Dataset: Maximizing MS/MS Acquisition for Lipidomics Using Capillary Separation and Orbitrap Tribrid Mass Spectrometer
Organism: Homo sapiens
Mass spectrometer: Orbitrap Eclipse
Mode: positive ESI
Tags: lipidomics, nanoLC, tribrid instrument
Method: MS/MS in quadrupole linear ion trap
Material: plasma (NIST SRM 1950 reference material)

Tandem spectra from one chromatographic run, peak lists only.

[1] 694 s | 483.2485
69.0661 100
70.0550 50
102.0441 60
123.0970 64
202.1591 63
216.0340 48
284.7960 35
285.1490 46
342.0940 30
412.9460 23

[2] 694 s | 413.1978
71.0670 13
80.9920 9
85.0030 12
114.9880 9
119.0820 41
133.0220 100
135.0451 14
189.1331 8
202.0070 11
279.2661 15

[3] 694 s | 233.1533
56.9290 89
107.1280 55
133.1480 46
145.0970 86
159.1591 61
173.0640 74
177.1250 52
187.0570 70
205.0310 43
215.0430 100

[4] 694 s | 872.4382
80.9980 11
119.0830 100
133.0611 6
135.0600 8
369.1350 6
437.3190 28
440.3320 14
455.2331 15
534.7380 5
711.2670 6

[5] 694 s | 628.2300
148.9821 44
222.1241 43
223.0900 83
227.1240 52
239.9381 59
241.1840 64
296.9710 65
299.3180 50
301.0060 100
371.1151 60

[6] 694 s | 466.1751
119.0940 2
134.9510 2
179.0091 1
336.9861 18
363.0200 1
393.0891 100
449.1120 17

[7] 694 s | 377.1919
54.9341 29
55.9851 100
81.0970 24
83.0390 35
83.9871 69
107.1211 23
115.0600 32
122.0780 31
123.0990 72
335.3101 34

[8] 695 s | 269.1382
57.0190 53
95.0061 24
109.0861 13
130.1400 15
141.9930 25
158.9720 100
168.9030 13
197.0740 14
215.1370 14
229.0260 28

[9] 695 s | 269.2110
54.9400 29
57.0181 5
69.0320 2
71.0141 2
80.9880 5
83.1000 3
95.0620 2
98.9840 100
111.1250 2
123.1300 2

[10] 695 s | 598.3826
102.0530 39
165.9991 25
184.1200 93
216.0610 98
298.1220 100
385.1820 53
436.8300 25
437.2290 100
467.3291 24
499.2660 33

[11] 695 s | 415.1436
70.9770 1
118.9590 100
129.1221 3
133.1320 22
135.1040 34
147.0310 2
151.0690 1

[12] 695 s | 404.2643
99.0200 70
167.0650 32
221.1140 34
223.0050 28
224.9530 57
227.0551 100
241.0300 64
297.0540 63
301.0760 31
404.2690 92

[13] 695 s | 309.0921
56.9190 20
59.0230 100
83.0471 7
117.0530 8
123.0360 46
133.0381 12
135.0260 9
213.0091 7
249.1421 8
291.1450 13

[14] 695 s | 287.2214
69.0311 12
99.0790 22
111.0851 8
111.9880 5
113.0201 11
134.9861 10
136.0050 9
201.0390 45
202.0031 100
269.2940 6

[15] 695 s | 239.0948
72.9850 29
80.9851 18
94.9990 21
110.9550 34
123.0850 25
128.0221 17
130.0901 36
158.1310 19
211.9200 28
222.0701 100

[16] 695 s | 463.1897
72.9921 13
90.9781 10
119.1210 17
120.0421 11
149.0750 11
167.0180 12
225.0580 8
341.0020 17
359.0030 100
429.1111 39

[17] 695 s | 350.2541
56.9880 16
99.0450 23
115.1290 13
123.1640 24
133.0800 54
143.0930 45
147.9900 17
159.0170 18
171.0910 100
202.1151 20

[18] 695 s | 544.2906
88.9571 7
119.0890 45
129.0630 6
130.1740 100
133.1180 11
134.9891 7
184.1170 6
415.2420 8
437.2620 6
438.1790 9

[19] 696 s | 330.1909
57.0050 21
74.0260 26
81.0670 30
85.0310 32
90.9660 100
99.0260 26
115.0120 79
123.1031 75
149.0470 57
330.1860 80

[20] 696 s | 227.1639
54.9271 100
56.9660 4
73.0770 22
83.0591 49
84.9530 3
107.1140 3
109.0400 3
121.0370 3
123.0191 4
209.1500 5

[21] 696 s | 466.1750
181.0000 8
337.1591 8
337.8840 12
393.1330 30
393.8250 9
394.1750 100
411.1251 10
414.1890 8
449.2160 11
450.1160 14

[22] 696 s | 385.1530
90.9710 26
161.9630 35
223.0930 32
225.0390 66
226.9760 100
228.9780 25
241.0560 41
246.0700 26
298.0921 25
300.8900 30

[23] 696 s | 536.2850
122.0800 18
149.0661 13
166.9960 14
184.0610 6
239.0460 7
281.0561 15
298.9670 100
345.0011 10
359.0330 15
415.0210 25

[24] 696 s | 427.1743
56.9660 9
71.0221 13
81.0540 3
121.1050 11
133.0300 7
139.0831 27
149.0680 2
167.0850 2
185.1521 26
203.0960 100

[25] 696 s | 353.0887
54.9221 8
56.9290 10
99.0181 52
100.0291 31
123.0780 11
133.1290 13
165.0070 38
189.0721 100
230.0950 11
317.0360 9

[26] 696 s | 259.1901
54.9090 50
57.0280 51
99.0460 64
128.9581 64
133.0241 84
159.0810 46
212.9360 56
214.8940 42
217.1571 40
241.2070 100

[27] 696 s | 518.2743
61.9611 23
85.0400 10
86.1130 10
102.0930 100
119.0360 37
119.9921 14
135.0211 5
221.0560 6
222.0750 5
472.1410 8

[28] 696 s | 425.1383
80.9980 13
101.0900 27
123.0801 29
137.8941 18
202.1360 16
228.9451 100
231.0720 14
270.9770 49
348.9341 35
355.4231 16

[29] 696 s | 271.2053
54.9021 14
56.9711 63
88.0880 33
95.1071 24
98.9850 16
130.1430 28
142.0220 55
158.9491 100
211.0920 19
215.1630 28

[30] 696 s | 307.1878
56.9790 25
58.9400 83
94.9850 15
120.9710 100
149.0601 15
163.1750 20
165.0301 14
173.1810 16
212.9540 25
289.2851 37
